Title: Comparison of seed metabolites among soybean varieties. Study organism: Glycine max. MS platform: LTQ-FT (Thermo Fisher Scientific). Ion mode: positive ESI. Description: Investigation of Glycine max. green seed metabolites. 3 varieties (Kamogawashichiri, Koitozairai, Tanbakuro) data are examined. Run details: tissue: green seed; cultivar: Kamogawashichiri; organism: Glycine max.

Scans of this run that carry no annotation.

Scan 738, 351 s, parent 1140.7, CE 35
1010.5, int 3.30
1011.6, int 3.89
1054.0, int 4.85
1055.8, int 2.26
1081.6, int 100.00
1082.7, int 60.21
1083.7, int 22.07
1084.7, int 5.52
1111.7, int 2.03
1121.7, int 38.57
1122.7, int 23.47
1123.7, int 9.18

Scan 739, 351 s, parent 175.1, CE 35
60.1, int 48.32
70.2, int 7.87
112.1, int 7.05
114.2, int 4.50
115.3, int 2.55
116.2, int 50.44
117.3, int 3.62
130.1, int 37.60
131.2, int 3.11
140.1, int 2.95
157.2, int 68.55
158.1, int 100.00
159.2, int 5.32

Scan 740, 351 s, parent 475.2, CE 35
134.2, int 14.50
184.1, int 100.00
185.4, int 26.12
215.1, int 27.12
228.2, int 14.43
288.5, int 16.28
328.4, int 21.61
329.2, int 23.51
330.6, int 22.56
341.2, int 28.27
342.2, int 92.14
343.2, int 89.70
344.9, int 13.29
376.3, int 19.49
378.2, int 99.41
411.2, int 31.86
431.2, int 14.04
456.8, int 58.11

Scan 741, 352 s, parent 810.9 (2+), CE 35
665.8, int 7.08
666.5, int 9.53
680.1, int 56.93
681.1, int 10.22
722.5, int 13.21
723.5, int 5.82
727.9, int 8.81
736.6, int 100.00
737.6, int 22.33
788.0, int 14.76
788.7, int 7.13
793.2, int 6.80
794.0, int 5.95
1065.5, int 9.40
1164.6, int 18.20
1165.5, int 13.51
1166.7, int 5.99
1221.6, int 9.84

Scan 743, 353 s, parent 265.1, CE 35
122.1, int 5.48
133.1, int 100.00
144.1, int 2.88

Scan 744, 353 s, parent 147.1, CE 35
130.1, int 100.00
131.2, int 4.61

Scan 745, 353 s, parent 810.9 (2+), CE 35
538.2, int 3.19
666.2, int 16.93
667.1, int 4.57
680.1, int 57.03
681.1, int 11.81
722.7, int 8.02
727.8, int 4.76
736.7, int 100.00
737.7, int 15.12
788.3, int 13.89
793.3, int 7.10
1065.6, int 8.03
1066.7, int 4.50
1164.6, int 19.82
1165.7, int 11.72
1166.6, int 3.87
1221.8, int 7.01
1222.6, int 3.08

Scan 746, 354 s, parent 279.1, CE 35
133.2, int 2.11
147.1, int 100.00
149.1, int 2.21
205.0, int 4.58
216.4, int 3.67
244.2, int 2.19
260.3, int 3.52
261.4, int 2.94

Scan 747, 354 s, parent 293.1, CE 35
130.1, int 5.23
147.1, int 100.00
158.1, int 2.09
273.2, int 3.12
274.2, int 5.65

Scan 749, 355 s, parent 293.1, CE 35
116.2, int 2.24
130.2, int 4.84
147.1, int 100.00
158.1, int 3.18
273.2, int 4.13
274.3, int 6.92

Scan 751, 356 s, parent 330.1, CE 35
184.1, int 100.00
311.2, int 12.33
312.2, int 2.70

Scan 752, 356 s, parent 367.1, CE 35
104.2, int 75.05
105.2, int 4.61
184.1, int 100.00
185.1, int 4.30
198.2, int 23.50
222.1, int 3.23
235.2, int 3.87
308.2, int 3.22
348.9, int 6.17
349.9, int 5.49

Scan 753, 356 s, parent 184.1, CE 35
60.2, int 11.65
71.1, int 2.43
86.2, int 100.00
87.2, int 5.92
125.0, int 29.15
166.2, int 5.50
167.1, int 19.87
168.1, int 3.06

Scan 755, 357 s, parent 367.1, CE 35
104.3, int 76.12
105.3, int 5.60
147.2, int 2.06
184.2, int 100.00
185.2, int 4.40
198.1, int 19.78
199.3, int 2.93
221.1, int 2.71
222.2, int 2.74
331.2, int 4.53
348.1, int 5.95
349.3, int 7.51

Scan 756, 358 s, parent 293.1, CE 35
130.1, int 3.56
133.2, int 2.53
134.1, int 2.88
147.1, int 100.00
158.1, int 3.04
159.1, int 2.78
229.3, int 2.95
274.2, int 15.98
275.2, int 3.26

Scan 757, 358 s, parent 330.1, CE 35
184.1, int 100.00
311.1, int 17.41
312.2, int 4.73
313.1, int 2.82

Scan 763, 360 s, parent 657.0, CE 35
240.3, int 43.60
287.4, int 73.24
406.1, int 45.00
434.4, int 14.69
446.7, int 32.40
467.2, int 33.18
482.4, int 92.09
493.8, int 16.85
508.1, int 100.00
509.2, int 60.01
510.2, int 45.04
557.1, int 24.49
623.9, int 34.40
638.1, int 35.01
638.9, int 22.41

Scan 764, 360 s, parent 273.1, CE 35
98.2, int 3.76
116.2, int 11.88
140.1, int 6.43
158.1, int 100.00
159.1, int 5.90
210.2, int 10.50
211.2, int 2.13
228.3, int 2.07
255.2, int 6.26
256.2, int 5.72

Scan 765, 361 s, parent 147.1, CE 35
84.2, int 2.18
102.1, int 19.47
130.1, int 100.00

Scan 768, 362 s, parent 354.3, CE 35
104.1, int 48.73
148.2, int 5.03
207.1, int 100.00

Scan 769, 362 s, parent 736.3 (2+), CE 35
457.0, int 37.28
520.4, int 39.77
521.4, int 100.00
526.0, int 56.45
587.9, int 26.00
638.1, int 52.54
717.5, int 83.25

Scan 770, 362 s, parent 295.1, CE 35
104.3, int 3.08
130.2, int 3.46
148.2, int 100.00

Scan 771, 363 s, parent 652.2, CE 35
253.3, int 50.83
288.9, int 54.88
306.1, int 78.81
324.5, int 25.34
325.1, int 80.03
325.9, int 32.52
342.9, int 48.97
469.2, int 34.08
476.4, int 21.47
486.1, int 62.01
487.0, int 58.35
503.9, int 35.08
504.7, int 31.79
607.3, int 100.00

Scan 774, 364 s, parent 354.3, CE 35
104.3, int 54.25
148.1, int 15.25
207.1, int 100.00

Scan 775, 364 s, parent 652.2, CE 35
217.1, int 6.16
270.8, int 36.89
288.9, int 45.09
310.2, int 3.08
310.8, int 2.18
325.0, int 100.00
325.7, int 4.23
454.8, int 3.95
469.1, int 5.90
487.1, int 49.78
488.0, int 9.94
507.8, int 13.67
539.9, int 9.47
584.3, int 5.28
607.2, int 29.81
633.4, int 13.98

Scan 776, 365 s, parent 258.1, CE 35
104.1, int 100.00
105.2, int 5.40

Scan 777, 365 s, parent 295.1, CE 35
104.2, int 4.37
130.1, int 3.04
148.2, int 100.00
237.0, int 5.12

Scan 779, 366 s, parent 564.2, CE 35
163.0, int 2.96
255.0, int 100.00
324.9, int 3.81
416.9, int 31.86

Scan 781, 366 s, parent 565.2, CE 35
163.1, int 2.50
237.1, int 2.72
255.0, int 100.00
256.0, int 11.80
324.9, int 2.59
416.2, int 2.57
416.9, int 37.84
418.0, int 3.05

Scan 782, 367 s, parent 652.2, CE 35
222.9, int 12.98
235.2, int 60.21
258.8, int 12.65
289.1, int 58.50
325.1, int 100.00
441.3, int 42.94
455.1, int 19.74
468.0, int 19.89
468.7, int 22.74
486.9, int 34.42
487.8, int 13.54
490.1, int 17.92
505.1, int 53.08
518.6, int 10.23
561.6, int 31.59
608.7, int 17.64
632.8, int 25.81
633.8, int 27.51

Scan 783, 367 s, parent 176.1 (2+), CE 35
159.1, int 100.00
160.2, int 5.41

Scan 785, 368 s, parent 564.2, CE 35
163.2, int 3.29
254.9, int 100.00
256.0, int 3.04
416.3, int 7.68
417.0, int 23.46

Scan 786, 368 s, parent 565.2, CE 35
163.0, int 2.35
255.0, int 100.00
256.1, int 7.75
324.6, int 3.64
416.8, int 38.21
417.9, int 2.94

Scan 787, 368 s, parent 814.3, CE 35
241.4, int 2.13
271.0, int 5.35
289.3, int 2.41
310.1, int 2.66
324.3, int 7.06
324.9, int 67.43
325.9, int 3.04
343.0, int 13.95
451.0, int 2.33
486.8, int 100.00
488.0, int 4.38
504.8, int 40.50
505.8, int 3.17
652.1, int 28.17
681.1, int 4.00
725.0, int 2.50
737.8, int 2.37

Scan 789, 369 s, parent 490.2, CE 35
148.1, int 100.00

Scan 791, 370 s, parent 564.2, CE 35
163.0, int 5.40
255.0, int 100.00
256.1, int 2.94
325.2, int 2.01
416.9, int 32.06

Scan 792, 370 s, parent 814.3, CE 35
288.4, int 2.12
289.0, int 4.22
306.2, int 2.20
307.0, int 2.55
309.9, int 2.12
324.9, int 99.27
326.2, int 2.89
342.4, int 6.12
343.0, int 7.83
451.0, int 2.39
486.8, int 100.00
488.0, int 2.19
503.8, int 3.39
504.7, int 42.87
652.1, int 34.74
737.3, int 6.51
738.3, int 7.81

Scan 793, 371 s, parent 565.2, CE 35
163.0, int 3.02
255.0, int 100.00
256.1, int 8.07
324.9, int 3.49
416.8, int 33.23
418.0, int 3.35

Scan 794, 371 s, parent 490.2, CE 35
148.1, int 100.00
360.1, int 3.33

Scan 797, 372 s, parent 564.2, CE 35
163.1, int 2.32
255.0, int 100.00
324.9, int 2.86
416.3, int 3.50
416.9, int 29.71

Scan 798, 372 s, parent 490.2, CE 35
148.1, int 100.00
360.1, int 6.70
378.1, int 4.79

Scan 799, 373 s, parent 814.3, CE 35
241.3, int 5.76
289.0, int 3.31
307.0, int 2.85
310.2, int 3.48
325.0, int 93.16
326.0, int 2.96
342.3, int 4.03
343.0, int 16.70
486.2, int 10.32
487.0, int 100.00
488.0, int 3.55
504.8, int 41.06
652.1, int 40.31
666.9, int 2.36
681.5, int 7.32
724.0, int 3.15
738.6, int 10.88
790.2, int 3.88

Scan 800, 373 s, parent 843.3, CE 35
324.4, int 2.35
325.1, int 17.55
486.8, int 44.85
504.9, int 31.96
564.8, int 4.37
604.3, int 2.47
649.0, int 2.64
663.1, int 3.18
681.0, int 100.00
682.1, int 3.12
709.2, int 2.73
727.2, int 4.63

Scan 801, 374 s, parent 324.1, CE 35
130.1, int 2.49
134.1, int 3.22
148.2, int 33.15
177.1, int 100.00
268.3, int 8.61

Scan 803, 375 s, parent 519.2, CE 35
177.1, int 100.00

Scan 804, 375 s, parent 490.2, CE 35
148.0, int 100.00
360.1, int 10.80
378.1, int 11.76

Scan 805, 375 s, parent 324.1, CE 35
130.1, int 2.32
134.1, int 3.93
148.2, int 31.49
151.9, int 13.26
177.1, int 100.00
204.1, int 3.29
268.2, int 10.88
269.3, int 2.15

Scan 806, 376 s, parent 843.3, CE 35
300.0, int 7.57
324.7, int 8.75
325.3, int 2.16
343.1, int 3.75
450.9, int 2.45
486.9, int 35.77
501.1, int 3.60
504.8, int 29.44
564.9, int 5.55
680.9, int 100.00
682.0, int 6.12

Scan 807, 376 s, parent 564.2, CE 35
163.1, int 5.36
203.3, int 2.22
244.5, int 3.78
255.0, int 100.00
256.0, int 6.32
369.4, int 2.17
385.1, int 2.54
402.1, int 4.01
416.8, int 48.41
433.0, int 2.48
441.8, int 3.69
474.4, int 3.17
504.3, int 4.28
533.5, int 12.71
534.5, int 2.20
535.2, int 2.39
544.7, int 4.48

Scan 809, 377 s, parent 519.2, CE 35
177.1, int 100.00

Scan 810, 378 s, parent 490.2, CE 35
148.1, int 100.00
302.3, int 3.58
360.2, int 3.94
378.2, int 6.66

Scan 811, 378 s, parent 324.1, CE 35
130.1, int 2.53
134.1, int 3.56
148.1, int 30.47
151.8, int 79.44
152.8, int 2.43
177.1, int 100.00
204.1, int 9.83
268.2, int 25.12
269.3, int 4.45

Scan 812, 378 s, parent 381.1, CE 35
201.1, int 2.83
219.1, int 4.55
311.4, int 11.19
312.1, int 100.00
313.1, int 11.38
314.1, int 13.84

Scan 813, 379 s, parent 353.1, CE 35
118.1, int 2.90
134.1, int 6.12
177.1, int 100.00
249.2, int 4.32
264.1, int 2.82
273.2, int 6.78

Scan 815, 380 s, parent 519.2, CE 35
177.1, int 100.00

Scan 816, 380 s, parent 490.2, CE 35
147.1, int 2.49
148.1, int 100.00

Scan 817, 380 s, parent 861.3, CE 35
469.2, int 5.19
499.2, int 16.39
518.8, int 100.00
519.5, int 5.20

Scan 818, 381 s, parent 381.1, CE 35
201.1, int 5.23
219.2, int 4.85
310.3, int 3.06
311.9, int 100.00
313.0, int 12.16
314.1, int 8.43

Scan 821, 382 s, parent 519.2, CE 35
177.1, int 100.00

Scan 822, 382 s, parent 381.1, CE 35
201.1, int 6.79
219.1, int 5.55
310.0, int 3.29
311.2, int 16.43
312.1, int 100.00
313.0, int 10.98
314.1, int 9.67

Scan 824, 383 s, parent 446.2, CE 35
127.2, int 5.48
145.0, int 12.12
163.0, int 20.76
258.9, int 8.58
266.1, int 52.54
276.8, int 2.17
283.9, int 100.00
288.4, int 6.62
289.1, int 27.22
306.9, int 11.92
324.4, int 12.34
325.1, int 54.20
342.9, int 10.46
428.2, int 8.14

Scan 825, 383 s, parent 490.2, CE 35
148.1, int 100.00

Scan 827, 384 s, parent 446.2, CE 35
127.2, int 4.65
145.1, int 13.76
163.0, int 15.61
258.6, int 5.65
259.2, int 4.95
265.1, int 6.68
266.0, int 64.60
271.1, int 2.79
276.8, int 3.86
283.9, int 100.00
289.0, int 32.18
306.9, int 14.31
324.8, int 65.43
342.9, int 10.19
428.2, int 7.51

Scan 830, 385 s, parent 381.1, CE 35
201.1, int 5.96
219.2, int 4.68
310.1, int 3.45
311.2, int 20.90
312.0, int 100.00
313.0, int 14.55
314.0, int 9.81

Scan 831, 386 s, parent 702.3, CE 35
289.1, int 10.68
324.6, int 6.93
325.2, int 18.84
342.8, int 49.61
360.0, int 35.28
504.6, int 100.00
522.8, int 13.78
685.6, int 24.02

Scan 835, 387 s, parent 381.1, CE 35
201.0, int 9.42
219.1, int 10.67
311.1, int 12.12
312.0, int 100.00
313.2, int 11.54
314.0, int 11.54

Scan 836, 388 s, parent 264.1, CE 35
200.2, int 2.13
228.1, int 23.46
246.1, int 100.00

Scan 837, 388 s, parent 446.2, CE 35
127.2, int 10.69
144.6, int 5.10
145.2, int 28.27
162.9, int 12.67
246.2, int 4.01
258.9, int 5.65
265.4, int 13.62
266.1, int 73.58
267.3, int 4.89
277.0, int 3.26
284.0, int 100.00
289.0, int 41.82
290.2, int 2.22
306.8, int 5.58
311.3, int 3.56
324.8, int 85.79
343.1, int 2.95
428.2, int 12.21

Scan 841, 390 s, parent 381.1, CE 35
201.0, int 11.13
219.1, int 16.31
310.8, int 7.18
312.0, int 100.00
313.0, int 15.06
314.1, int 12.38

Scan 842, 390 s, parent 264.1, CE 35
228.2, int 23.73
246.1, int 100.00

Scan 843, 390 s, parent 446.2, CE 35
145.0, int 5.73
163.0, int 10.46
248.1, int 5.89
259.0, int 15.67
265.1, int 3.78
265.7, int 63.87
266.3, int 45.63
271.1, int 33.64
277.0, int 21.45
283.9, int 100.00
285.0, int 3.31
288.8, int 32.03
324.8, int 68.26
325.4, int 2.12
326.2, int 11.47
342.8, int 19.62
428.2, int 5.17
429.2, int 3.09

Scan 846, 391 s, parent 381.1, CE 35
201.1, int 18.12
219.0, int 8.26
311.3, int 14.27
312.0, int 100.00
313.1, int 18.01
314.1, int 13.61

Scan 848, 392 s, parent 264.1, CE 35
228.1, int 26.73
246.1, int 100.00

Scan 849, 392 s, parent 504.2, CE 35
144.2, int 5.40
162.0, int 100.00
325.1, int 7.48
